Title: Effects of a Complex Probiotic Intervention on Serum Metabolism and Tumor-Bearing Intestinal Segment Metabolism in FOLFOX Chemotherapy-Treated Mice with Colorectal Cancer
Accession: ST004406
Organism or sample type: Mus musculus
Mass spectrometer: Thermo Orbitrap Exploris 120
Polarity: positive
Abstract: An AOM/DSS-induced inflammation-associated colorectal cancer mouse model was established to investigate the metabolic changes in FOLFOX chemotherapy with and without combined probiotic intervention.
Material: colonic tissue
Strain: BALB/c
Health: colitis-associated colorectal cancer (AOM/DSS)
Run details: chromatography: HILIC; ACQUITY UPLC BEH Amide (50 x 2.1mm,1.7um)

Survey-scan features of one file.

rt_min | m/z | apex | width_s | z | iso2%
2.51 | 359.229 | 3.1e5 | 9 | - | -
2.51 | 266.088 | 3.1e5 | 13 | - | -
2.51 | 176.066 | 3.0e5 | 3 | - | -
2.51 | 482.066 | 2.8e5 | 3 | - | -
2.51 | 319.116 | 2.8e5 | 3 | - | -
2.51 | 388.072 | 2.7e5 | 3 | - | -
2.51 | 87.093 | 2.6e5 | 3 | - | -
2.52 | 264.126 | 2.5e6 | 3 | - | -
2.52 | 209.092 | 2.0e6 | 3 | 1 | -
2.52 | 223.107 | 1.9e6 | 3 | - | -
2.52 | 342.169 | 1.6e6 | 3 | - | -
2.52 | 255.119 | 1.5e6 | 5 | - | -
2.52 | 173.081 | 1.5e6 | 3 | - | -
2.52 | 159.092 | 1.5e6 | 3 | - | -
2.52 | 170.060 | 1.4e6 | 3 | - | -
2.52 | 146.060 | 1.4e6 | 3 | - | -
2.52 | 198.974 | 1.2e6 | 4 | - | -
2.52 | 85.028 | 9.2e5 | 3 | - | -
2.52 | 254.136 | 8.2e5 | 4 | - | -
2.52 | 308.127 | 8.1e5 | 3 | - | -
2.52 | 813.684 | 7.8e5 | 7 | 1 | 20
2.52 | 85.030 | 7.2e5 | 3 | - | -
2.52 | 313.037 | 7.2e5 | 7 | - | -
2.52 | 256.117 | 7.0e5 | 3 | - | -
2.52 | 214.092 | 6.9e5 | 5 | - | -
2.52 | 192.065 | 6.8e5 | 3 | - | -
2.52 | 326.192 | 6.7e5 | 3 | - | -
2.52 | 173.128 | 6.2e5 | 4 | - | -
2.52 | 214.948 | 6.0e5 | 4 | - | -
2.52 | 402.233 | 5.6e5 | 3 | - | -
2.52 | 349.101 | 5.1e5 | 3 | - | -
2.52 | 270.110 | 5.0e5 | 3 | - | -
2.52 | 320.127 | 4.7e5 | 3 | - | -
2.52 | 811.668 | 4.4e5 | 6 | - | -
2.52 | 144.081 | 4.2e5 | 3 | - | -
2.52 | 538.519 | 4.1e5 | 8 | - | -
2.52 | 236.132 | 4.0e5 | 3 | - | -
2.52 | 365.079 | 4.0e5 | 3 | - | -
2.52 | 720.590 | 3.9e5 | 7 | 1 | -
2.52 | 720.553 | 3.8e5 | 7 | - | -
2.52 | 71.049 | 3.8e5 | 3 | - | -
2.52 | 419.279 | 3.7e5 | 3 | - | -
2.52 | 275.010 | 3.6e5 | 3 | - | -
2.52 | 187.050 | 3.4e5 | 13 | - | -
2.52 | 315.005 | 3.3e5 | 9 | - | -
2.52 | 345.026 | 3.2e5 | 4 | - | -
2.52 | 236.124 | 3.2e5 | 4 | - | -
2.52 | 288.070 | 3.2e5 | 4 | - | -
2.52 | 759.638 | 3.1e5 | 5 | - | -
2.52 | 297.062 | 3.1e5 | 6 | - | -
2.53 | 242.100 | 3.5e6 | 3 | - | -
2.53 | 430.266 | 2.2e6 | 3 | - | -
2.53 | 182.081 | 1.7e6 | 3 | - | -
2.53 | 74.071 | 1.5e6 | 4 | - | -
2.53 | 290.196 | 1.2e6 | 3 | - | -
2.53 | 221.095 | 9.6e5 | 3 | - | -
2.53 | 142.134 | 9.5e5 | 5 | - | -
2.53 | 184.097 | 7.1e5 | 3 | - | -
2.53 | 207.080 | 6.0e5 | 2 | - | -
2.53 | 231.091 | 4.8e5 | 4 | - | -
2.53 | 227.042 | 3.1e5 | 5 | - | -
2.53 | 318.086 | 3.1e5 | 2 | - | -
2.53 | 312.117 | 2.7e5 | 7 | - | -
2.54 | 202.107 | 1.8e6 | 3 | - | -
2.54 | 651.338 | 6.0e5 | 3 | - | -
2.54 | 432.395 | 5.6e5 | 4 | - | -
2.54 | 184.003 | 4.5e5 | 33 | - | -
2.54 | 373.182 | 4.3e5 | 3 | - | -
2.54 | 446.260 | 4.3e5 | 3 | - | -
2.54 | 203.150 | 3.7e5 | 3 | - | -
2.55 | 191.150 | 2.1e6 | 3 | - | -
2.55 | 361.256 | 1.8e6 | 2 | - | -
2.55 | 280.129 | 9.5e5 | 4 | - | -
2.57 | 216.054 | 2.7e6 | 3 | - | -
2.57 | 144.102 | 2.6e6 | 3 | - | -
2.57 | 130.086 | 8.4e5 | 3 | - | -
2.57 | 241.103 | 5.2e5 | 3 | - | -
2.58 | 200.077 | 2.4e6 | 3 | - | -
2.58 | 105.113 | 9.7e5 | 7 | - | -
2.58 | 317.156 | 8.8e5 | 3 | - | -
2.58 | 333.133 | 6.7e5 | 3 | - | -
2.58 | 202.074 | 3.8e5 | 3 | - | -
2.59 | 230.242 | 3.3e6 | 3 | - | -
2.59 | 222.183 | 1.5e6 | 3 | - | -
2.59 | 247.202 | 1.1e6 | 4 | - | -
2.60 | 365.207 | 1.0e6 | 3 | - | -
2.60 | 423.287 | 7.4e5 | 6 | - | -
2.62 | 105.104 | 3.8e6 | 5 | - | -
2.62 | 229.155 | 1.8e6 | 5 | - | -
2.62 | 416.260 | 3.8e5 | 3 | - | -
2.63 | 133.105 | 4.0e6 | 4 | - | -
2.63 | 104.113 | 3.0e6 | 5 | - | -
2.63 | 255.119 | 1.0e6 | 5 | 1 | -
2.63 | 394.115 | 8.4e5 | 3 | - | -
2.63 | 214.092 | 7.7e5 | 5 | - | -
2.63 | 307.122 | 5.3e5 | 4 | - | -
2.63 | 205.045 | 4.4e5 | 8 | - | -
2.63 | 345.187 | 4.4e5 | 5 | - | -
2.63 | 378.137 | 4.4e5 | 2 | - | -
2.63 | 342.170 | 4.2e5 | 3 | - | -
2.63 | 245.180 | 4.1e5 | 4 | - | -
2.63 | 528.366 | 3.4e5 | 3 | - | -
2.63 | 326.192 | 3.3e5 | 4 | - | -
2.63 | 296.218 | 2.9e5 | 3 | - | -
2.63 | 271.096 | 2.6e5 | 4 | - | -
2.64 | 243.183 | 1.2e6 | 5 | - | -
2.64 | 397.271 | 1.0e6 | 6 | 1 | -
2.64 | 665.305 | 5.3e5 | 3 | - | -
2.64 | 236.074 | 4.5e5 | 7 | - | -
2.64 | 232.103 | 3.0e5 | 5 | - | -
2.64 | 178.086 | 2.7e5 | 3 | - | -
2.64 | 277.101 | 2.6e5 | 5 | - | -
2.65 | 768.553 | 5.0e5 | 10 | - | -
2.67 | 328.152 | 6.1e5 | 3 | - | -
2.67 | 104.087 | 4.4e5 | 7 | - | -
2.67 | 237.090 | 3.4e5 | 3 | - | -
2.67 | 750.542 | 3.4e5 | 11 | 1 | -
2.67 | 104.072 | 2.8e5 | 7 | - | -
2.68 | 179.005 | 1.8e6 | 3 | - | -
2.68 | 147.117 | 2.7e5 | 12 | - | -
2.69 | 130.097 | 2.6e6 | 3 | - | -
2.69 | 148.114 | 1.1e6 | 13 | - | -
2.69 | 247.111 | 1.1e6 | 3 | - | -
2.69 | 260.197 | 5.2e5 | 6 | - | -
2.69 | 168.025 | 4.9e5 | 9 | - | -
2.69 | 143.036 | 2.8e5 | 7 | - | -
2.70 | 89.035 | 1.5e6 | 11 | - | -
2.70 | 663.291 | 9.4e5 | 2 | - | -
2.70 | 253.118 | 7.8e5 | 3 | - | -
2.70 | 306.081 | 7.6e5 | 9 | - | -
2.70 | 279.134 | 7.3e5 | 3 | - | -
2.70 | 144.032 | 2.6e5 | 9 | - | -
2.71 | 322.055 | 1.2e6 | 6 | - | -
2.71 | 254.031 | 1.1e6 | 5 | 1 | -
2.71 | 230.139 | 9.0e5 | 3 | - | -
2.71 | 343.060 | 7.2e5 | 3 | - | -
2.71 | 151.058 | 5.4e5 | 5 | - | -
2.71 | 102.055 | 4.1e5 | 6 | - | -
2.71 | 158.067 | 4.0e5 | 7 | - | -
2.71 | 639.290 | 3.7e5 | 2 | - | -
2.71 | 810.600 | 3.6e5 | 13 | 1 | -
2.71 | 291.070 | 3.6e5 | 6 | - | -
2.71 | 452.173 | 2.9e5 | 3 | - | -
2.72 | 189.135 | 3.5e6 | 5 | 1 | -
2.72 | 104.053 | 3.0e6 | 5 | - | -
2.72 | 321.238 | 2.9e6 | 3 | - | -
2.72 | 232.049 | 2.8e6 | 4 | 1 | 18
2.72 | 85.028 | 2.2e6 | 3 | - | -
2.72 | 321.079 | 1.7e6 | 3 | 1 | -
2.72 | 337.056 | 1.7e6 | 3 | - | -
2.72 | 85.030 | 1.6e6 | 3 | - | -
2.72 | 141.113 | 1.4e6 | 6 | - | -
2.72 | 760.584 | 1.4e6 | 13 | 1 | -
2.72 | 335.217 | 1.2e6 | 2 | - | -
2.72 | 470.130 | 1.1e6 | 3 | 1 | 37
2.72 | 248.026 | 9.5e5 | 4 | - | -
2.72 | 229.032 | 7.4e5 | 4 | - | -
2.72 | 194.022 | 6.4e5 | 4 | - | -
2.72 | 268.113 | 5.5e5 | 3 | - | -
2.72 | 359.037 | 5.3e5 | 3 | - | -
2.72 | 221.018 | 4.6e5 | 8 | - | -
2.72 | 270.058 | 4.5e5 | 4 | - | -
2.72 | 306.213 | 4.5e5 | 3 | - | -
2.72 | 1089.177 | 4.2e5 | 4 | - | -
2.72 | 284.087 | 4.0e5 | 3 | - | -
2.72 | 769.556 | 4.0e5 | 11 | - | -
2.72 | 144.102 | 3.6e5 | 3 | - | -
2.72 | 341.156 | 3.3e5 | 3 | - | -
2.72 | 261.039 | 3.2e5 | 4 | - | -
2.72 | 199.101 | 3.0e5 | 8 | - | -
2.72 | 330.202 | 2.8e5 | 7 | - | -
2.72 | 177.134 | 2.8e5 | 3 | - | -
2.72 | 213.054 | 2.6e5 | 4 | - | -
2.73 | 159.065 | 2.5e6 | 3 | - | -
2.73 | 256.094 | 1.9e6 | 3 | - | -
2.73 | 158.012 | 1.3e6 | 8 | - | -
2.73 | 300.129 | 1.1e6 | 3 | - | -
2.73 | 181.047 | 8.2e5 | 3 | - | -
2.73 | 298.116 | 7.5e5 | 3 | - | -
2.73 | 102.093 | 6.7e5 | 2 | - | -
2.73 | 316.107 | 6.0e5 | 3 | - | -
2.73 | 786.601 | 4.8e5 | 11 | - | -
2.73 | 637.274 | 4.4e5 | 2 | - | -
2.73 | 792.555 | 3.5e5 | 3 | - | -
2.73 | 265.999 | 3.4e5 | 3 | - | -
2.73 | 904.590 | 3.4e5 | 9 | 1 | -
2.73 | 117.048 | 3.3e5 | 9 | - | -
2.73 | 235.023 | 3.2e5 | 5 | - | -
2.73 | 185.021 | 2.8e5 | 7 | - | -
2.74 | 734.570 | 1.7e6 | 17 | 1 | 18
2.74 | 199.001 | 1.1e6 | 9 | 1 | 44
2.74 | 184.003 | 7.4e5 | 9 | - | -
2.74 | 269.113 | 6.5e5 | 3 | - | -
2.74 | 724.527 | 6.3e5 | 11 | 1 | 26
2.74 | 307.044 | 5.4e5 | 5 | - | -
2.74 | 752.558 | 4.4e5 | 10 | - | -
2.74 | 371.229 | 3.9e5 | 3 | - | -
2.74 | 206.078 | 3.7e5 | 7 | - | -
2.74 | 265.077 | 3.1e5 | 5 | - | -
2.74 | 702.543 | 2.7e5 | 17 | - | -
2.76 | 104.109 | 3.0e6 | 3 | - | -
2.76 | 593.333 | 2.6e6 | 3 | 1 | -
2.76 | 189.123 | 2.3e6 | 3 | - | -
2.76 | 175.108 | 2.0e6 | 3 | - | -
2.76 | 142.035 | 1.9e6 | 9 | - | -
2.76 | 247.177 | 1.5e6 | 5 | - | -
2.76 | 199.999 | 6.5e5 | 11 | - | -
2.76 | 173.071 | 5.7e5 | 6 | - | -
2.76 | 98.975 | 4.9e5 | 9 | - | -
2.76 | 161.071 | 3.9e5 | 9 | - | -
2.77 | 124.024 | 1.9e6 | 9 | 1 | -
2.77 | 127.098 | 1.4e6 | 5 | - | -
2.77 | 74.096 | 1.3e6 | 9 | - | -
2.77 | 175.119 | 1.2e6 | 7 | - | -
2.77 | 192.123 | 1.1e6 | 4 | - | -
2.77 | 200.023 | 9.3e5 | 7 | - | -
2.77 | 202.119 | 8.7e5 | 5 | - | -
2.77 | 184.046 | 6.9e5 | 9 | - | -
2.77 | 176.139 | 4.8e5 | 7 | - | -
2.77 | 112.050 | 3.8e5 | 9 | - | -
2.77 | 145.108 | 3.6e5 | 6 | - | -
2.77 | 186.112 | 3.5e5 | 9 | - | -
2.77 | 89.071 | 3.5e5 | 3 | - | -
2.77 | 97.076 | 3.4e5 | 6 | - | -
2.77 | 156.149 | 3.3e5 | 7 | - | -
2.77 | 190.097 | 3.2e5 | 7 | - | -
2.77 | 159.113 | 2.6e5 | 9 | - | -
2.77 | 131.094 | 2.6e5 | 3 | - | -
2.78 | 158.165 | 3.7e6 | 7 | 1 | -
2.78 | 168.090 | 2.5e6 | 3 | - | -
2.78 | 112.087 | 2.4e6 | 8 | 1 | -
2.78 | 139.050 | 2.3e6 | 3 | - | -
2.78 | 205.118 | 1.9e6 | 4 | 1 | -
2.78 | 146.165 | 1.8e6 | 3 | - | -
2.78 | 230.044 | 1.1e6 | 11 | - | -
2.78 | 405.159 | 1.1e6 | 3 | - | -
2.78 | 114.066 | 1.1e6 | 14 | - | -
2.78 | 83.060 | 1.0e6 | 14 | - | -
2.78 | 99.092 | 1.0e6 | 9 | - | -
2.78 | 525.102 | 8.7e5 | 2 | - | -
2.78 | 117.102 | 8.1e5 | 7 | - | -
2.78 | 142.134 | 5.8e5 | 4 | - | -
2.78 | 89.107 | 5.8e5 | 4 | - | -
2.78 | 330.060 | 5.3e5 | 3 | - | -
2.78 | 412.172 | 4.7e5 | 2 | - | -
2.78 | 145.133 | 4.5e5 | 4 | - | -
2.78 | 122.081 | 3.6e5 | 11 | - | -
2.78 | 136.061 | 3.5e5 | 11 | - | -
2.78 | 275.073 | 2.8e5 | 3 | - | -
2.78 | 650.116 | 2.7e5 | 6 | - | -
2.78 | 156.102 | 2.7e5 | 7 | - | -
2.78 | 125.107 | 2.6e5 | 8 | - | -
2.79 | 591.318 | 2.7e6 | 3 | 1 | -
2.79 | 350.218 | 2.6e6 | 3 | 1 | -
2.79 | 246.133 | 1.1e6 | 3 | - | -
2.79 | 286.176 | 9.3e5 | 3 | - | -
2.79 | 148.097 | 9.0e5 | 3 | - | -
2.79 | 270.010 | 8.4e5 | 7 | - | -
2.79 | 582.546 | 6.1e5 | 7 | - | -
2.79 | 700.573 | 5.1e5 | 5 | 1 | -
2.79 | 303.145 | 4.8e5 | 10 | - | -
2.79 | 645.054 | 4.7e5 | 6 | 2 | -
2.79 | 171.076 | 3.9e5 | 4 | - | -
2.79 | 184.073 | 3.7e5 | 5 | - | -
2.79 | 763.079 | 3.6e5 | 5 | - | -
2.79 | 134.117 | 3.5e5 | 4 | - | -
2.79 | 700.073 | 3.2e5 | 6 | - | -
2.79 | 638.064 | 3.2e5 | 6 | - | -
2.79 | 157.097 | 3.2e5 | 4 | - | -
2.79 | 888.094 | 2.9e5 | 5 | - | -
2.80 | 703.575 | 3.7e6 | 5 | 1 | 15
2.80 | 1143.166 | 2.2e6 | 3 | 1 | 47
2.80 | 148.004 | 1.8e6 | 4 | - | -
2.80 | 884.623 | 1.3e6 | 4 | 2 | -
2.80 | 228.109 | 1.1e6 | 4 | - | -
2.80 | 697.602 | 1.0e6 | 3 | 1 | -
2.80 | 831.130 | 9.7e5 | 3 | 1 | -
2.80 | 163.978 | 7.7e5 | 7 | - | -
2.80 | 893.636 | 7.4e5 | 3 | 1 | -
2.80 | 769.621 | 6.0e5 | 3 | 2 | -
2.80 | 637.066 | 4.7e5 | 7 | 2 | -
2.80 | 813.604 | 4.6e5 | 3 | - | -
2.80 | 706.615 | 4.5e5 | 3 | - | -
2.80 | 1011.137 | 4.4e5 | 3 | 2 | -
2.80 | 762.080 | 4.3e5 | 5 | - | -
2.80 | 788.615 | 4.2e5 | 11 | - | -
2.80 | 762.591 | 3.4e5 | 13 | - | -
2.80 | 770.068 | 3.3e5 | 5 | 2 | -
2.81 | 1018.151 | 3.7e6 | 3 | 1 | 43
2.81 | 246.145 | 3.0e6 | 3 | 1 | -
2.81 | 893.136 | 2.7e6 | 3 | 1 | 35
2.81 | 768.121 | 2.6e6 | 3 | 1 | 26
2.81 | 697.101 | 2.5e6 | 3 | 1 | 13
2.81 | 830.628 | 2.0e6 | 3 | 1 | 26
2.81 | 127.021 | 1.8e6 | 4 | - | -
2.81 | 108.011 | 1.7e6 | 4 | - | -
2.81 | 822.115 | 1.4e6 | 3 | 2 | -
2.81 | 956.642 | 1.2e6 | 3 | 1 | -
2.81 | 955.643 | 1.1e6 | 3 | - | -
2.81 | 1080.658 | 9.1e5 | 3 | 2 | -
2.81 | 127.019 | 8.8e5 | 4 | - | -
2.81 | 947.130 | 8.7e5 | 3 | 2 | -
2.81 | 393.078 | 8.5e5 | 3 | - | -
2.81 | 643.107 | 8.4e5 | 4 | - | -
2.81 | 1009.637 | 8.2e5 | 3 | 1 | 50
2.81 | 731.606 | 7.8e5 | 4 | 1 | -
2.81 | 768.622 | 7.3e5 | 3 | - | -
2.81 | 630.073 | 6.7e5 | 4 | - | -
2.81 | 956.144 | 5.6e5 | 3 | 1 | -
2.81 | 505.058 | 5.5e5 | 4 | - | -
2.81 | 688.587 | 5.4e5 | 3 | - | -
2.81 | 813.683 | 5.3e5 | 4 | 1 | -
2.81 | 755.088 | 5.2e5 | 3 | - | -
2.81 | 705.615 | 5.2e5 | 3 | 2 | -
2.81 | 1018.651 | 5.1e5 | 3 | 1 | 42
2.81 | 155.081 | 4.4e5 | 3 | - | -
2.81 | 814.599 | 4.4e5 | 3 | - | -
2.81 | 1143.667 | 3.9e5 | 3 | - | -
2.81 | 83.455 | 3.8e5 | 3 | - | -
2.81 | 357.213 | 3.4e5 | 3 | - | -
2.81 | 1010.138 | 3.0e5 | 3 | - | -
2.81 | 759.605 | 2.6e5 | 3 | - | -
2.82 | 168.044 | 2.0e6 | 3 | - | -
2.82 | 322.107 | 9.0e5 | 3 | - | -
2.82 | 300.192 | 5.3e5 | 3 | - | -
2.82 | 520.039 | 4.8e5 | 7 | - | -
2.82 | 148.060 | 4.4e5 | 6 | - | -
2.82 | 175.053 | 3.8e5 | 4 | - | -
2.82 | 190.082 | 3.7e5 | 5 | - | -
2.83 | 207.080 | 1.5e6 | 3 | - | -
2.83 | 274.165 | 1.5e6 | 3 | - | -
2.83 | 160.097 | 7.7e5 | 5 | - | -
2.83 | 699.574 | 7.2e5 | 5 | - | -
2.83 | 269.113 | 6.9e5 | 3 | - | -
2.83 | 242.150 | 6.9e5 | 3 | - | -
2.83 | 243.134 | 5.9e5 | 3 | - | -
2.83 | 168.065 | 5.9e5 | 6 | - | -
2.83 | 396.023 | 5.6e5 | 7 | 1 | -
2.83 | 707.563 | 5.0e5 | 5 | 1 | -
2.83 | 824.587 | 3.4e5 | 5 | 2 | -
2.83 | 887.094 | 3.0e5 | 5 | - | -
2.84 | 398.203 | 1.1e6 | 3 | - | -
2.84 | 127.123 | 9.3e5 | 9 | - | -
2.84 | 574.558 | 7.6e5 | 7 | 2 | -
2.84 | 84.081 | 4.7e5 | 10 | - | -
2.84 | 257.149 | 3.4e5 | 3 | - | -
2.84 | 832.576 | 3.2e5 | 5 | 1 | -
2.84 | 512.051 | 2.9e5 | 7 | - | -
2.86 | 387.036 | 3.3e6 | 8 | - | -
2.86 | 395.025 | 1.7e6 | 7 | - | -
2.86 | 314.136 | 1.5e6 | 3 | - | -
2.86 | 388.034 | 1.4e6 | 8 | 2 | -
2.86 | 189.018 | 1.1e6 | 11 | 1 | -
2.86 | 276.101 | 1.0e6 | 3 | - | -
2.86 | 244.202 | 3.1e5 | 4 | - | -
2.86 | 325.162 | 2.9e5 | 3 | - | -
2.87 | 243.101 | 3.5e6 | 3 | 1 | -
2.87 | 104.071 | 3.3e6 | 3 | - | -
2.87 | 618.145 | 2.2e6 | 3 | - | -
2.87 | 743.160 | 1.5e6 | 3 | 1 | 27
2.87 | 73.084 | 1.2e6 | 3 | - | -
2.87 | 377.182 | 7.8e5 | 3 | - | -
2.87 | 868.174 | 6.7e5 | 3 | - | -
2.87 | 288.984 | 6.7e5 | 6 | - | -
2.87 | 143.118 | 6.2e5 | 3 | - | -
2.87 | 789.047 | 5.8e5 | 5 | - | -
2.87 | 273.006 | 5.5e5 | 6 | - | -
2.87 | 457.532 | 5.1e5 | 7 | 2 | -
2.87 | 102.095 | 4.5e5 | 6 | - | -
2.87 | 620.141 | 4.0e5 | 3 | - | -
2.87 | 656.044 | 3.8e5 | 4 | 1 | -
2.87 | 718.548 | 3.6e5 | 3 | 1 | -
2.87 | 202.107 | 3.2e5 | 3 | - | -
2.87 | 710.565 | 3.2e5 | 3 | 2 | -
2.87 | 593.534 | 2.9e5 | 3 | - | -
2.87 | 993.190 | 2.7e5 | 3 | - | -
2.88 | 413.997 | 2.0e6 | 7 | 1 | 15
2.88 | 773.077 | 1.9e6 | 9 | 1 | 33
2.88 | 523.048 | 1.8e6 | 6 | 1 | 17
2.88 | 398.033 | 1.7e6 | 9 | 1 | 13
2.88 | 398.020 | 1.7e6 | 6 | 1 | 24
2.88 | 204.995 | 1.5e6 | 7 | - | -
2.88 | 330.010 | 1.4e6 | 7 | - | -
2.88 | 246.022 | 1.3e6 | 8 | - | -
2.88 | 314.032 | 1.1e6 | 7 | 1 | 21
2.88 | 648.057 | 1.1e6 | 7 | 1 | -
2.88 | 265.070 | 8.7e5 | 4 | 1 | -
2.88 | 539.021 | 8.6e5 | 9 | 1 | 30
2.88 | 219.170 | 5.4e5 | 8 | - | -
2.88 | 664.032 | 5.4e5 | 5 | - | -
2.88 | 390.084 | 4.4e5 | 3 | - | -
2.88 | 274.092 | 4.2e5 | 5 | - | -
2.88 | 898.082 | 3.9e5 | 5 | 1 | 42
2.88 | 200.077 | 3.9e5 | 3 | - | -
2.88 | 241.103 | 3.8e5 | 3 | - | -
2.88 | 914.061 | 3.8e5 | 5 | 1 | 44
2.88 | 585.550 | 3.2e5 | 3 | - | -
2.88 | 1023.103 | 3.0e5 | 6 | 1 | -
2.88 | 765.143 | 2.9e5 | 3 | - | -
2.88 | 640.114 | 2.7e5 | 3 | - | -
